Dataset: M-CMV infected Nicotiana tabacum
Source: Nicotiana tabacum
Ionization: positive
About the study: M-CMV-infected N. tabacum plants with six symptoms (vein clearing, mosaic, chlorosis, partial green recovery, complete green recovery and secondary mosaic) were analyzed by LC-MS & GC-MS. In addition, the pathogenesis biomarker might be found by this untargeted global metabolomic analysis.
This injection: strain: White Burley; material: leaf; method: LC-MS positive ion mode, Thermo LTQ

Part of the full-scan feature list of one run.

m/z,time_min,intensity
997.7,5.02,2.0e4
520.4,5.02,1.2e4
810.7,5.02,1.1e4
457.4,5.02,1.0e4
244.2,5.03,4.2e4
815.7,5.03,2.1e4
237.2,5.03,1.4e4
429.3,5.03,1.2e4
865.8,5.03,1.1e4
341.5,5.03,8.5e3
318.4,5.04,3.3e4
669.5,5.04,1.7e4
194.4,5.04,1.2e4
610.4,5.04,1.2e4
567.6,5.04,9.7e3
551.4,5.04,8.9e3
251.2,5.04,3.9e4
384.2,5.04,1.6e4
882.3,5.04,1.4e4
711.8,5.04,8.9e3
298.5,5.05,5.2e4
284.4,5.05,4.8e4
478.3,5.05,4.5e4
360.2,5.05,3.9e4
365.4,5.05,2.5e4
332.6,5.05,2.5e4
418.3,5.05,2.3e4
374.4,5.05,1.9e4
92.3,5.05,1.8e4
477.4,5.05,1.2e4
390.6,5.05,9.5e3
424.3,5.05,9.4e3
398.4,5.05,8.9e3
459.4,5.05,8.7e3
272.3,5.06,3.9e4
327.4,5.06,2.6e4
240.3,5.06,1.7e4
643.5,5.07,4.1e4
638.3,5.07,3.8e4
274.5,5.07,2.3e4
293.3,5.07,2.1e4
216.4,5.07,1.6e4
645.4,5.07,1.3e4
433.2,5.07,1.1e4
257.2,5.07,5.4e4
480.4,5.07,2.2e4
637.7,5.07,2.0e4
583.5,5.07,1.3e4
440.4,5.07,1.2e4
444.4,5.07,9.2e3
445.3,5.07,9.1e3
598.2,5.08,3.1e4
603.5,5.08,1.9e4
122.2,5.08,1.7e4
713.5,5.08,1.5e4
630.9,5.08,1.4e4
425.3,5.08,1.2e4
238.5,5.08,1.1e4
585.5,5.08,8.8e3
659.5,5.09,5.1e4
687.5,5.09,2.0e4
250.2,5.09,1.5e4
771.6,5.09,1.0e4
539.3,5.09,9.5e3
691.7,5.09,9.2e3
402.4,5.09,8.8e3
880.4,5.09,1.3e4
359.4,5.10,4.0e4
381.4,5.10,3.3e4
469.4,5.10,9.9e3
600.4,5.10,9.9e3
320.2,5.11,4.7e4
715.6,5.11,4.3e4
509.5,5.11,3.8e4
710.1,5.11,1.8e4
739.6,5.11,1.8e4
262.2,5.11,1.6e4
597.4,5.11,1.4e4
411.3,5.11,1.3e4
664.4,5.11,1.3e4
579.5,5.11,1.2e4
797.7,5.11,1.2e4
719.1,5.11,1.2e4
731.5,5.11,1.1e4
620.6,5.11,1.1e4
720.2,5.11,1.0e4
536.9,5.11,8.7e3
700.4,5.11,8.7e3
358.5,5.12,3.8e4
254.2,5.12,3.3e4
504.4,5.12,2.0e4
981.8,5.12,1.7e4
259.3,5.12,1.2e4
331.4,5.12,5.0e4
91.0,5.12,3.6e4
667.4,5.12,3.4e4
881.9,5.12,3.2e4
945.8,5.12,2.9e4
315.2,5.12,2.9e4
316.3,5.12,2.2e4
123.0,5.12,1.9e4
615.4,5.12,1.9e4
685.5,5.12,1.8e4
686.3,5.12,1.5e4
660.5,5.12,1.5e4
319.5,5.12,1.5e4
614.3,5.12,1.4e4
505.6,5.12,1.3e4
606.7,5.12,1.3e4
734.2,5.12,1.3e4
883.9,5.12,1.3e4
761.3,5.12,1.2e4
724.6,5.12,1.1e4
844.9,5.12,1.1e4
745.5,5.12,1.1e4
766.0,5.12,1.0e4
860.5,5.12,1.0e4
792.6,5.12,9.3e3
726.5,5.12,9.1e3
575.4,5.12,8.9e3
889.7,5.12,8.6e3
511.4,5.13,3.2e4
940.1,5.13,2.8e4
879.9,5.13,2.0e4
593.5,5.13,1.8e4
506.4,5.13,1.6e4
513.4,5.13,1.1e4
527.6,5.13,1.0e4
415.3,5.13,4.5e4
846.1,5.13,4.2e4
253.3,5.13,3.2e4
460.4,5.13,1.9e4
453.3,5.13,1.4e4
750.4,5.13,1.4e4
488.3,5.13,1.3e4
461.4,5.13,1.2e4
932.5,5.13,1.0e4
577.5,5.13,9.5e3
783.4,5.13,9.0e3
239.2,5.14,3.2e4
231.2,5.14,2.7e4
489.5,5.14,2.2e4
795.4,5.14,2.1e4
751.3,5.14,1.6e4
336.3,5.14,1.4e4
421.5,5.14,1.3e4
403.3,5.14,1.2e4
596.8,5.14,1.0e4
335.3,5.15,3.7e4
285.3,5.15,3.6e4
673.5,5.15,3.2e4
352.3,5.15,1.6e4
622.5,5.15,1.4e4
747.6,5.15,1.1e4
977.7,5.15,1.1e4
890.7,5.15,1.1e4
257.3,5.16,4.8e4
326.2,5.16,2.8e4
964.8,5.16,2.4e4
172.2,5.16,2.1e4
256.4,5.16,1.8e4
691.5,5.16,1.8e4
781.5,5.16,1.1e4
770.3,5.16,9.9e3
536.5,5.16,9.1e3
701.5,5.16,3.8e4
443.2,5.16,2.6e4
553.5,5.16,2.3e4
904.0,5.16,1.7e4
258.3,5.16,1.5e4
442.5,5.16,1.3e4
170.1,5.16,9.7e3
275.2,5.17,4.6e4
713.3,5.17,3.8e4
880.3,5.17,3.8e4
702.6,5.17,3.1e4
966.7,5.17,3.0e4
329.3,5.17,2.9e4
696.4,5.17,2.4e4
883.3,5.17,2.0e4
780.8,5.17,1.9e4
710.2,5.17,1.9e4
951.8,5.17,1.3e4
233.2,5.17,1.2e4
649.7,5.17,1.2e4
402.5,5.17,1.2e4
712.3,5.17,1.1e4
695.3,5.17,1.1e4
520.4,5.17,1.0e4
680.4,5.17,9.5e3
978.7,5.17,9.5e3
720.8,5.17,9.4e3
548.2,5.17,9.3e3
406.4,5.17,8.8e3
177.1,5.17,8.5e3
228.2,5.18,2.2e4
297.3,5.18,2.1e4
296.3,5.18,2.0e4
394.5,5.18,9.5e3
616.7,5.18,9.0e3
